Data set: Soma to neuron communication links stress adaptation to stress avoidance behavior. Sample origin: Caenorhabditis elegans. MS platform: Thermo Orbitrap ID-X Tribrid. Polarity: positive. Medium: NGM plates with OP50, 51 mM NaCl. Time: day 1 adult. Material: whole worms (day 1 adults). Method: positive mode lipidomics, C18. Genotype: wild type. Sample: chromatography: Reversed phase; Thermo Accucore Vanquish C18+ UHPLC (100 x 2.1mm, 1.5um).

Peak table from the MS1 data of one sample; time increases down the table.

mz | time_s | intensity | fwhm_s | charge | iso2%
834.7111 | 1042 | 4.8e5 | 12 | 1 | -
760.6215 | 1042 | 2.0e5 | 6 | - | -
796.6653 | 1043 | 1.6e6 | 8 | 1 | 13
836.6581 | 1043 | 1.0e6 | 9 | 1 | 15
859.7344 | 1043 | 8.9e5 | 8 | 1 | 17
692.5821 | 1043 | 3.6e5 | 6 | - | -
892.6786 | 1043 | 2.1e5 | 8 | - | -
770.6291 | 1045 | 1.3e6 | 8 | 1 | -
626.5719 | 1045 | 9.3e5 | 8 | 1 | 9
768.5873 | 1045 | 4.3e5 | 9 | - | -
747.5533 | 1045 | 3.2e5 | 6 | - | -
1492.2017 | 1045 | 2.4e5 | 6 | - | -
631.5271 | 1045 | 1.8e5 | 17 | 1 | -
830.6632 | 1046 | 1.5e6 | 9 | 1 | 14
539.5398 | 1046 | 7.7e5 | 6 | - | -
804.6474 | 1046 | 4.9e5 | 9 | - | -
704.5823 | 1046 | 4.4e5 | 12 | 1 | -
853.6762 | 1046 | 3.5e5 | 8 | 1 | -
732.6134 | 1046 | 1.9e5 | 17 | 1 | -
784.7387 | 1048 | 1.1e6 | 8 | 1 | -
413.2661 | 1048 | 6.8e5 | 82 | - | -
654.5669 | 1048 | 3.0e5 | 8 | 1 | -
638.5719 | 1049 | 1.1e6 | 8 | 1 | -
868.6804 | 1049 | 3.7e5 | 9 | 1 | -
643.5273 | 1049 | 3.4e5 | 14 | 1 | -
822.5982 | 1049 | 2.2e5 | 6 | - | -
666.6040 | 1049 | 1.7e5 | 15 | - | -
721.6217 | 1049 | 1.7e5 | 17 | - | -
582.5818 | 1049 | 1.5e5 | 6 | - | -
846.7024 | 1051 | 1.7e6 | 6 | 1 | 17
762.6007 | 1051 | 5.2e5 | 8 | 1 | -
667.5702 | 1051 | 2.0e5 | 15 | - | -
759.6357 | 1051 | 2.0e5 | 9 | 1 | -
769.5864 | 1052 | 8.8e5 | 8 | 1 | -
686.5929 | 1052 | 4.7e5 | 8 | 1 | 70
669.5663 | 1052 | 2.0e5 | 6 | - | -
691.5483 | 1052 | 1.9e5 | 5 | - | -
772.6212 | 1054 | 8.4e5 | 9 | 1 | -
714.6246 | 1054 | 2.0e5 | 8 | 1 | -
768.6128 | 1054 | 1.7e5 | 8 | - | -
885.7030 | 1054 | 1.5e5 | 8 | - | -
620.5975 | 1055 | 9.1e5 | 8 | - | -
718.5979 | 1055 | 6.5e5 | 9 | 1 | -
768.5875 | 1055 | 5.1e5 | 8 | - | -
652.5875 | 1055 | 4.7e5 | 9 | - | -
666.5668 | 1055 | 4.3e5 | 12 | - | -
886.7333 | 1055 | 4.1e5 | 6 | - | -
660.5902 | 1055 | 3.9e5 | 8 | - | -
730.5979 | 1055 | 3.4e5 | 8 | 1 | -
694.5984 | 1055 | 2.6e5 | 11 | 1 | -
856.6785 | 1055 | 1.6e5 | 18 | 1 | -
832.2403 | 1057 | 5.1e5 | 6 | 1 | -
914.7653 | 1057 | 4.0e5 | 6 | - | -
664.5876 | 1057 | 3.6e5 | 8 | 1 | -
596.5975 | 1058 | 1.5e6 | 6 | 1 | -
800.6602 | 1058 | 3.7e5 | 6 | - | -
850.6323 | 1058 | 1.8e5 | 6 | - | -
670.6343 | 1060 | 1.8e6 | 6 | 1 | -
815.6998 | 1060 | 1.4e6 | 9 | 1 | 15
784.6232 | 1060 | 3.8e5 | 6 | 1 | -
692.6167 | 1060 | 2.3e5 | 8 | - | -
728.6397 | 1061 | 1.7e6 | 6 | 1 | -
756.6709 | 1061 | 1.7e6 | 6 | 1 | -
680.5821 | 1061 | 9.6e5 | 6 | 1 | -
626.6080 | 1061 | 9.2e5 | 8 | 1 | -
769.6660 | 1061 | 5.6e5 | 6 | - | -
708.6135 | 1061 | 5.1e5 | 6 | 1 | -
798.7177 | 1061 | 4.6e5 | 6 | - | -
733.5943 | 1061 | 3.9e5 | 8 | 1 | -
798.6819 | 1061 | 3.0e5 | 6 | - | -
810.5980 | 1061 | 2.9e5 | 6 | 1 | -
826.6319 | 1063 | 5.9e5 | 8 | 1 | -
780.5878 | 1063 | 3.1e5 | 8 | 1 | -
653.6553 | 1066 | 1.2e6 | 6 | 1 | 9
803.6998 | 1066 | 1.2e6 | 9 | 1 | 14
1216.1876 | 1066 | 8.6e5 | 6 | 1 | -
725.7129 | 1066 | 7.2e5 | 8 | 1 | -
709.7179 | 1066 | 7.0e5 | 6 | 1 | -
1238.1701 | 1066 | 3.7e5 | 6 | 1 | -
739.7284 | 1066 | 3.1e5 | 8 | - | -
681.6866 | 1066 | 2.5e5 | 6 | - | -
818.6626 | 1066 | 2.4e5 | 8 | - | -
1053.7672 | 1066 | 2.0e5 | 6 | - | -
758.6278 | 1066 | 1.8e5 | 12 | - | -
683.6657 | 1067 | 1.0e6 | 8 | 1 | -
642.5667 | 1067 | 3.9e5 | 6 | - | -
696.6618 | 1067 | 3.3e5 | 6 | 1 | -
730.5977 | 1067 | 2.2e5 | 9 | 1 | -
670.5976 | 1067 | 2.2e5 | 6 | - | -
657.5426 | 1069 | 5.3e5 | 9 | 1 | -
680.6184 | 1069 | 4.4e5 | 8 | 1 | -
288.1805 | 1069 | 1.9e5 | 166 | - | -
626.5718 | 1070 | 2.4e5 | 8 | - | -
332.2431 | 1070 | 1.5e5 | 192 | - | -
815.6998 | 1072 | 1.8e6 | 9 | 1 | 15
692.6160 | 1072 | 1.0e6 | 6 | 1 | -
715.6921 | 1072 | 7.4e5 | 6 | 1 | -
858.6602 | 1072 | 6.9e5 | 6 | 1 | 23
654.5667 | 1072 | 6.4e5 | 8 | 1 | -
886.6916 | 1072 | 5.2e5 | 8 | 1 | -
796.6235 | 1072 | 4.1e5 | 6 | - | -
682.5984 | 1072 | 3.1e5 | 6 | - | -
368.2278 | 1072 | 1.5e5 | 160 | - | -
570.5456 | 1074 | 1.7e6 | 6 | 1 | -
640.6244 | 1074 | 9.0e5 | 6 | 1 | -
611.5720 | 1074 | 9.0e5 | 6 | - | -
575.5009 | 1074 | 6.6e5 | 6 | - | -
744.6135 | 1074 | 5.9e5 | 11 | 1 | -
810.6810 | 1074 | 4.2e5 | 6 | - | -
772.6447 | 1074 | 3.6e5 | 8 | 1 | -
596.5612 | 1074 | 3.0e5 | 6 | - | -
873.7503 | 1074 | 2.7e5 | 6 | - | -
654.6394 | 1074 | 2.5e5 | 6 | - | -
617.5498 | 1074 | 1.8e5 | 8 | - | -
680.5821 | 1075 | 1.1e6 | 11 | 1 | -
708.6140 | 1075 | 5.8e5 | 8 | 1 | -
850.6737 | 1075 | 5.0e5 | 8 | 1 | -
782.6032 | 1075 | 1.8e5 | 6 | - | -
436.3420 | 1077 | 1.8e6 | 155 | 1 | -
408.2591 | 1077 | 4.3e5 | 183 | - | -
756.6137 | 1077 | 2.2e5 | 8 | 1 | -
476.2852 | 1077 | 1.9e5 | 269 | - | -
844.6785 | 1078 | 1.2e6 | 9 | 1 | 14
346.2224 | 1078 | 5.0e5 | 169 | - | -
814.6320 | 1078 | 4.9e5 | 8 | 1 | -
867.6919 | 1078 | 4.9e5 | 8 | 1 | 14
818.6631 | 1078 | 4.1e5 | 9 | 1 | -
350.2173 | 1078 | 4.1e5 | 155 | - | -
593.5978 | 1078 | 3.5e5 | 6 | - | -
334.2224 | 1078 | 3.4e5 | 154 | - | -
352.2329 | 1078 | 3.2e5 | 154 | - | -
678.6029 | 1078 | 2.9e5 | 8 | 1 | -
348.2380 | 1078 | 2.8e5 | 189 | - | -
316.2118 | 1078 | 2.2e5 | 204 | - | -
422.2747 | 1078 | 2.2e5 | 228 | - | -
290.1962 | 1078 | 1.8e5 | 85 | - | -
330.2275 | 1078 | 1.8e5 | 180 | - | -
860.7177 | 1080 | 1.7e6 | 8 | 1 | 18
882.6987 | 1080 | 3.0e5 | 6 | - | -
306.1911 | 1080 | 2.7e5 | 157 | - | -
776.6164 | 1080 | 1.9e5 | 6 | - | -
636.5928 | 1081 | 2.2e5 | 9 | - | -
877.7362 | 1084 | 5.1e5 | 9 | 1 | 21
786.6391 | 1084 | 1.8e5 | 9 | - | -
674.6055 | 1086 | 1.6e6 | 6 | 1 | -
734.6293 | 1086 | 1.1e6 | 6 | 1 | -
622.6133 | 1086 | 7.7e5 | 6 | - | -
697.6815 | 1086 | 6.4e5 | 6 | - | -
666.6031 | 1086 | 3.5e5 | 9 | 1 | -
711.5532 | 1086 | 3.2e5 | 6 | - | -
568.5663 | 1087 | 3.8e5 | 9 | 1 | -
640.5874 | 1089 | 1.7e6 | 8 | 1 | -
749.5474 | 1089 | 1.1e6 | 6 | 1 | -
756.6131 | 1089 | 1.1e6 | 6 | 1 | -
727.5657 | 1089 | 8.0e5 | 6 | - | -
785.6187 | 1089 | 6.3e5 | 6 | - | -
645.5428 | 1089 | 4.9e5 | 8 | 1 | -
784.6445 | 1089 | 3.3e5 | 6 | - | -
668.6192 | 1089 | 2.2e5 | 8 | - | -
814.6710 | 1089 | 2.1e5 | 6 | 1 | -
684.6497 | 1090 | 1.6e6 | 6 | - | -
770.6865 | 1090 | 8.3e5 | 6 | - | -
632.5951 | 1090 | 6.2e5 | 6 | 1 | -
697.7179 | 1090 | 4.3e5 | 8 | 1 | -
711.7305 | 1090 | 1.7e5 | 11 | - | -
696.6140 | 1092 | 1.3e6 | 6 | 1 | -
600.5561 | 1092 | 1.0e6 | 6 | 1 | -
694.5977 | 1092 | 1.0e6 | 8 | 1 | -
824.6137 | 1092 | 2.5e5 | 8 | - | -
614.5719 | 1092 | 2.1e5 | 6 | - | -
708.6137 | 1092 | 2.0e5 | 6 | - | -
448.2903 | 1093 | 5.2e5 | 230 | - | -
390.2486 | 1093 | 4.3e5 | 173 | 1 | -
738.6604 | 1093 | 4.3e5 | 9 | - | -
388.2693 | 1093 | 4.0e5 | 210 | 1 | -
640.6235 | 1093 | 3.3e5 | 8 | 1 | -
450.3060 | 1093 | 3.2e5 | 178 | - | -
434.2747 | 1093 | 2.7e5 | 201 | - | -
320.2067 | 1093 | 2.6e5 | 152 | - | -
478.3009 | 1093 | 2.4e5 | 238 | - | -
402.2485 | 1093 | 2.2e5 | 201 | - | -
400.2693 | 1093 | 1.9e5 | 78 | - | -
358.2224 | 1093 | 1.9e5 | 184 | - | -
454.2646 | 1093 | 1.8e5 | 161 | - | -
522.3271 | 1093 | 1.7e5 | 228 | - | -
364.2330 | 1095 | 4.9e5 | 158 | - | -
462.3060 | 1095 | 4.7e5 | 203 | - | -
714.6241 | 1095 | 4.7e5 | 14 | 1 | -
380.2278 | 1095 | 4.2e5 | 145 | - | -
506.3322 | 1095 | 3.7e5 | 11 | - | -
392.2643 | 1095 | 3.5e5 | 196 | 1 | -
360.2380 | 1095 | 3.2e5 | 208 | - | -
374.2536 | 1095 | 2.8e5 | 213 | - | -
462.2696 | 1095 | 2.3e5 | 243 | - | -
430.2798 | 1095 | 2.0e5 | 189 | - | -
438.2696 | 1095 | 1.9e5 | 207 | - | -
719.5792 | 1095 | 1.9e5 | 12 | - | -
721.5061 | 1095 | 1.9e5 | 8 | - | -
490.3009 | 1095 | 1.7e5 | 221 | - | -
492.3163 | 1095 | 1.6e5 | 12 | - | -
308.2067 | 1095 | 1.5e5 | 15 | - | -
548.3793 | 1095 | 1.5e5 | 12 | - | -
508.3478 | 1095 | 1.5e5 | 11 | - | -
604.6024 | 1096 | 1.4e6 | 8 | 1 | -
859.7256 | 1096 | 1.2e6 | 9 | 1 | 18
647.4869 | 1096 | 9.7e5 | 8 | - | -
723.7333 | 1096 | 7.5e5 | 6 | - | -
1326.2218 | 1096 | 6.1e5 | 8 | 1 | -
817.7154 | 1096 | 4.4e5 | 8 | 1 | -
647.4125 | 1096 | 3.5e5 | 6 | - | -
644.5946 | 1096 | 3.1e5 | 8 | 1 | -
832.6785 | 1096 | 2.8e5 | 6 | 1 | -
452.2489 | 1096 | 2.1e5 | 29 | - | -
386.2537 | 1096 | 1.9e5 | 218 | - | -
506.2958 | 1096 | 1.9e5 | 12 | - | -
520.3113 | 1096 | 1.8e5 | 34 | - | -
709.5147 | 1096 | 1.7e5 | 12 | - | -
435.2700 | 1096 | 1.6e5 | 9 | - | -
426.2697 | 1096 | 1.6e5 | 100 | - | -
770.7235 | 1098 | 1.8e6 | 8 | 1 | 18
725.6652 | 1098 | 1.7e6 | 8 | 1 | 12
710.6768 | 1098 | 1.5e6 | 6 | 1 | -
742.6927 | 1098 | 9.6e5 | 8 | 1 | 12
812.7702 | 1098 | 5.5e5 | 6 | 1 | -
783.7188 | 1098 | 4.6e5 | 6 | - | -
404.2641 | 1098 | 4.4e5 | 219 | - | -
680.6659 | 1098 | 4.0e5 | 6 | - | -
376.2329 | 1098 | 3.9e5 | 245 | - | -
652.5877 | 1098 | 3.5e5 | 6 | - | -
464.2852 | 1098 | 3.3e5 | 155 | - | -
747.6474 | 1098 | 2.9e5 | 6 | - | -
494.2958 | 1098 | 2.2e5 | 78 | - | -
742.6565 | 1098 | 1.7e5 | 12 | - | -
534.3272 | 1098 | 1.7e5 | 14 | - | -
809.4837 | 1099 | 6.3e5 | 6 | 1 | -
810.7541 | 1099 | 6.3e5 | 6 | 1 | -
732.6132 | 1099 | 4.0e5 | 14 | 1 | -
760.6446 | 1099 | 2.3e5 | 9 | - | -
846.6604 | 1099 | 1.7e5 | 14 | - | -
796.6449 | 1101 | 2.4e5 | 6 | - | -
829.7154 | 1102 | 1.2e6 | 8 | 1 | 14
624.5925 | 1102 | 7.3e5 | 6 | 1 | -
607.5660 | 1102 | 6.9e5 | 6 | 1 | -
725.5688 | 1102 | 4.7e5 | 6 | - | -
790.6916 | 1102 | 4.1e5 | 6 | 1 | -
706.6318 | 1102 | 3.8e5 | 6 | 1 | -
864.6895 | 1102 | 3.1e5 | 6 | - | -
920.7095 | 1102 | 2.9e5 | 8 | 1 | -
828.6476 | 1105 | 3.6e5 | 6 | 1 | -
874.7328 | 1107 | 6.3e5 | 6 | 1 | -
744.6135 | 1107 | 3.3e5 | 6 | - | -
710.6292 | 1109 | 1.0e6 | 6 | 1 | -
656.5823 | 1109 | 3.1e5 | 8 | - | -
687.5531 | 1109 | 2.7e5 | 11 | - | -
752.6761 | 1109 | 2.1e5 | 6 | - | -
684.6286 | 1112 | 6.7e5 | 6 | - | -
624.5924 | 1112 | 5.3e5 | 6 | - | -
891.7510 | 1112 | 2.8e5 | 12 | 1 | 25
712.6600 | 1112 | 2.7e5 | 8 | - | -
378.2485 | 1112 | 1.8e5 | 225 | - | -
878.6629 | 1113 | 3.7e5 | 8 | 1 | -
746.6290 | 1115 | 9.5e5 | 8 | 1 | -
699.5529 | 1115 | 9.0e5 | 6 | 1 | -
764.6756 | 1115 | 8.0e5 | 6 | 1 | -
688.6210 | 1115 | 8.0e5 | 8 | 1 | -
721.6166 | 1115 | 5.7e5 | 8 | - | -
711.6970 | 1115 | 4.5e5 | 6 | - | -
812.6548 | 1115 | 4.3e5 | 6 | 1 | -
735.6238 | 1115 | 3.6e5 | 6 | - | -
840.6857 | 1115 | 3.3e5 | 6 | 1 | -
758.6288 | 1115 | 3.3e5 | 8 | 1 | -
774.6599 | 1115 | 3.3e5 | 9 | 1 | -
858.6939 | 1115 | 2.2e5 | 9 | 1 | -
650.6083 | 1115 | 2.1e5 | 8 | 1 | -
460.2904 | 1115 | 2.0e5 | 242 | - | -
910.6910 | 1115 | 1.5e5 | 8 | - | -
756.6705 | 1116 | 6.2e5 | 6 | 1 | -
784.7020 | 1116 | 5.9e5 | 6 | - | -
466.3009 | 1116 | 1.8e5 | 135 | - | -
878.7438 | 1116 | 1.5e5 | 15 | - | -
698.6653 | 1118 | 8.8e5 | 6 | - | -
856.7232 | 1118 | 4.7e5 | 6 | 1 | -
710.6292 | 1119 | 5.5e5 | 8 | - | -
843.7307 | 1119 | 4.5e5 | 11 | 1 | -
934.7246 | 1119 | 1.5e5 | 6 | - | -
654.6394 | 1121 | 9.7e5 | 6 | 1 | -
688.6211 | 1124 | 1.8e6 | 6 | 1 | -
723.7335 | 1124 | 1.3e6 | 8 | 1 | -
658.6108 | 1124 | 1.1e6 | 8 | 1 | -
711.6972 | 1124 | 1.1e6 | 6 | 1 | -
753.7440 | 1124 | 7.4e5 | 6 | - | -
872.6758 | 1124 | 7.3e5 | 6 | 1 | -
694.6819 | 1124 | 5.7e5 | 8 | - | -
681.6864 | 1124 | 5.4e5 | 6 | - | -
618.6181 | 1125 | 1.9e6 | 8 | 1 | -
936.7071 | 1125 | 8.7e5 | 6 | 1 | -
737.7492 | 1125 | 5.0e5 | 6 | - | -
621.5815 | 1125 | 3.9e5 | 6 | - | -
669.6582 | 1125 | 3.2e5 | 6 | - | -
831.7311 | 1125 | 2.8e5 | 9 | - | -
964.7391 | 1125 | 2.1e5 | 6 | - | -
916.7594 | 1125 | 1.5e5 | 21 | 1 | -
670.5979 | 1127 | 7.2e5 | 6 | 1 | -
756.6709 | 1127 | 5.6e5 | 6 | - | -
816.6475 | 1127 | 4.9e5 | 8 | 1 | -
784.7020 | 1127 | 4.9e5 | 6 | - | -
784.6448 | 1127 | 3.6e5 | 14 | 1 | -
1030.7830 | 1128 | 7.7e5 | 8 | 1 | 23
720.6472 | 1128 | 4.2e5 | 6 | - | -
743.7234 | 1128 | 3.0e5 | 6 | - | -
654.6032 | 1128 | 1.7e5 | 8 | - | -
936.7628 | 1128 | 1.5e5 | 15 | 1 | -
682.5978 | 1130 | 1.1e6 | 6 | 1 | -
778.6915 | 1130 | 1.1e6 | 6 | 1 | -
713.5687 | 1130 | 1.0e6 | 6 | 1 | -
749.6395 | 1130 | 6.3e5 | 6 | 1 | -
792.7071 | 1130 | 3.6e5 | 9 | - | -
1004.7674 | 1130 | 3.3e5 | 6 | 1 | -
680.6185 | 1130 | 1.7e5 | 11 | - | -
764.6733 | 1130 | 1.5e5 | 17 | - | -
768.7224 | 1131 | 1.3e6 | 5 | 1 | -
739.6710 | 1131 | 6.9e5 | 6 | 1 | -
860.6757 | 1131 | 5.6e5 | 6 | 1 | -
703.5996 | 1131 | 5.1e5 | 5 | - | -
782.7379 | 1131 | 4.8e5 | 5 | - | -
681.6187 | 1131 | 3.1e5 | 9 | - | -
626.6080 | 1133 | 1.1e6 | 6 | 1 | -
598.5767 | 1133 | 1.1e6 | 6 | - | -
581.5502 | 1133 | 9.4e5 | 5 | - | -
668.6552 | 1133 | 7.3e5 | 6 | - | -
904.7597 | 1133 | 2.6e5 | 15 | 1 | -
810.6603 | 1133 | 2.6e5 | 9 | 1 | -
624.5926 | 1133 | 2.3e5 | 9 | - | -
682.6709 | 1133 | 2.1e5 | 5 | - | -
638.6443 | 1134 | 5.6e5 | 6 | - | -
638.6082 | 1134 | 2.7e5 | 8 | - | -
724.6450 | 1136 | 7.4e5 | 8 | - | -
886.6914 | 1138 | 1.1e6 | 6 | 1 | 18
914.7220 | 1138 | 3.9e5 | 6 | 1 | -
772.6445 | 1138 | 2.9e5 | 15 | 1 | -
762.6606 | 1139 | 1.0e6 | 6 | 1 | -
662.6444 | 1139 | 7.8e5 | 6 | - | -
702.6355 | 1139 | 4.0e5 | 8 | - | -
804.7072 | 1139 | 2.6e5 | 8 | - | -
739.5845 | 1139 | 1.8e5 | 14 | - | -
990.7542 | 1141 | 1.7e6 | 6 | 1 | 28
650.6446 | 1141 | 1.1e6 | 8 | - | -
798.6604 | 1141 | 4.4e5 | 14 | - | -
799.6636 | 1141 | 3.8e5 | 12 | 1 | -
848.6759 | 1141 | 3.1e5 | 12 | 1 | -
830.6631 | 1141 | 2.9e5 | 8 | 1 | -
912.7647 | 1141 | 2.5e5 | 17 | 1 | -
700.6236 | 1142 | 1.1e6 | 6 | 1 | -
792.7072 | 1142 | 9.7e5 | 8 | 1 | -
712.6809 | 1142 | 7.2e5 | 6 | - | -
838.6815 | 1142 | 6.6e5 | 6 | 1 | -
1018.7829 | 1142 | 5.9e5 | 8 | 1 | 28
760.6445 | 1142 | 5.6e5 | 20 | - | -
728.6551 | 1142 | 4.6e5 | 6 | - | -
874.7489 | 1142 | 3.2e5 | 53 | 1 | -
1006.7833 | 1142 | 1.5e5 | 12 | - | -
825.6864 | 1144 | 1.8e6 | 6 | 1 | 24
609.5816 | 1144 | 1.0e6 | 6 | 1 | -
727.5843 | 1144 | 5.7e5 | 8 | 1 | -
912.7070 | 1144 | 5.1e5 | 11 | 1 | -
802.6104 | 1144 | 4.7e5 | 6 | 1 | -
806.7229 | 1144 | 3.9e5 | 6 | 1 | -
668.6189 | 1144 | 1.8e5 | 8 | - | -
339.2893 | 1144 | 1.7e5 | 8 | - | -
688.6235 | 1145 | 6.2e5 | 6 | 1 | -
918.7750 | 1145 | 3.2e5 | 18 | 1 | -
874.6914 | 1147 | 9.2e5 | 8 | 1 | -
642.6030 | 1147 | 7.3e5 | 8 | - | -
766.6917 | 1147 | 4.0e5 | 8 | - | -
701.5688 | 1147 | 3.4e5 | 6 | - | -
647.5585 | 1147 | 3.2e5 | 6 | - | -
737.6399 | 1147 | 1.6e5 | 6 | - | -
702.6368 | 1148 | 1.1e6 | 8 | 1 | -
864.7648 | 1148 | 6.9e5 | 11 | 1 | -
767.7596 | 1148 | 4.6e5 | 5 | - | -
836.6757 | 1148 | 2.7e5 | 17 | 1 | -
796.7386 | 1148 | 1.7e5 | 6 | - | -
812.6544 | 1150 | 9.3e5 | 6 | 1 | -
674.6444 | 1150 | 8.4e5 | 6 | 1 | -
702.6757 | 1150 | 5.3e5 | 6 | - | -
632.6335 | 1150 | 3.6e5 | 6 | - | -
683.6758 | 1150 | 3.0e5 | 6 | - | -
737.7490 | 1150 | 2.8e5 | 6 | - | -
761.6481 | 1150 | 2.8e5 | 20 | - | -
810.6598 | 1150 | 2.6e5 | 6 | - | -
596.5974 | 1150 | 2.2e5 | 8 | 1 | -
652.6242 | 1150 | 1.9e5 | 12 | - | -
840.6861 | 1150 | 1.7e5 | 15 | - | -
789.6796 | 1150 | 1.6e5 | 18 | - | -
946.8060 | 1150 | 1.5e5 | 40 | - | -
626.6081 | 1153 | 5.5e5 | 9 | - | -
856.6787 | 1153 | 4.6e5 | 6 | 1 | -
862.6915 | 1154 | 6.9e5 | 8 | 1 | 17
792.7073 | 1154 | 5.1e5 | 9 | 1 | -
727.5844 | 1154 | 4.8e5 | 9 | - | -
